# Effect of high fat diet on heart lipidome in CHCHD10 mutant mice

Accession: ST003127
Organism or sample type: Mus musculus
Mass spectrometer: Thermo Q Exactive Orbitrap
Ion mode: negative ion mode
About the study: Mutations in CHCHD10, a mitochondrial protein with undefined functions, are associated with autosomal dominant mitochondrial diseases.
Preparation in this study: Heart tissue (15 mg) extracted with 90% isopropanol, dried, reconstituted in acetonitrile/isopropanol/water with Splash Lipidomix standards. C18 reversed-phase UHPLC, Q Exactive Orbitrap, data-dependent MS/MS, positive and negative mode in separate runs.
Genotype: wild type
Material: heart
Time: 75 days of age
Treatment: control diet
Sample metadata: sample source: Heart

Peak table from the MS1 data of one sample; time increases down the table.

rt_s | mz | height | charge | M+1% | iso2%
301 | 757.2561 | 8.2e4 | - | - | -
301 | 1196.6530 | 7.9e4 | 1 | 65 | -
301 | 765.2948 | 7.9e4 | - | - | -
301 | 828.2489 | 7.6e4 | 1 | 49 | -
301 | 832.2684 | 6.8e4 | 1 | 48 | -
301 | 749.2786 | 6.6e4 | 1 | 34 | -
301 | 656.3584 | 6.5e4 | 1 | 36 | -
301 | 713.3780 | 6.3e4 | 1 | 46 | -
301 | 726.3115 | 5.7e4 | - | - | -
301 | 1169.6351 | 5.4e4 | 1 | 62 | 54
301 | 1315.6381 | 5.3e4 | 1 | 84 | -
301 | 913.3890 | 5.0e4 | - | - | -
301 | 727.2976 | 4.7e4 | 1 | 70 | -
301 | 722.2606 | 4.4e4 | 1 | 39 | -
302 | 810.2770 | 1.7e5 | 1 | 36 | -
302 | 816.2940 | 1.0e5 | 1 | 34 | -
302 | 800.2779 | 8.8e4 | 1 | 50 | -
302 | 878.2644 | 6.8e4 | 1 | 52 | -
302 | 1264.6357 | 5.1e4 | 1 | 62 | -
303 | 233.1547 | 1.1e5 | - | - | -
303 | 460.3283 | 8.5e4 | 1 | 24 | -
303 | 700.3458 | 5.9e4 | 1 | 35 | -
303 | 784.2630 | 5.2e4 | - | - | -
304 | 271.2281 | 1.3e5 | 1 | 20 | -
304 | 645.3051 | 1.2e5 | 1 | 38 | -
304 | 241.1811 | 1.1e5 | - | - | -
304 | 546.2840 | 4.4e4 | - | - | -
306 | 386.2374 | 2.8e5 | 1 | 22 | -
308 | 570.2842 | 3.1e5 | 1 | 33 | 8
308 | 410.1621 | 1.7e5 | 1 | 19 | -
308 | 445.1442 | 5.5e4 | - | - | -
309 | 393.1720 | 1.6e5 | 1 | 27 | -
311 | 653.3023 | 1.8e5 | 1 | 38 | -
311 | 303.2331 | 9.5e4 | 1 | 29 | -
311 | 892.5176 | 8.6e4 | - | - | -
313 | 725.5441 | 3.7e5 | 1 | 55 | 13
313 | 295.2279 | 3.5e5 | 1 | 19 | -
313 | 708.5547 | 8.3e4 | 1 | 73 | -
313 | 868.5179 | 8.0e4 | 1 | 66 | -
313 | 872.4526 | 7.7e4 | - | - | -
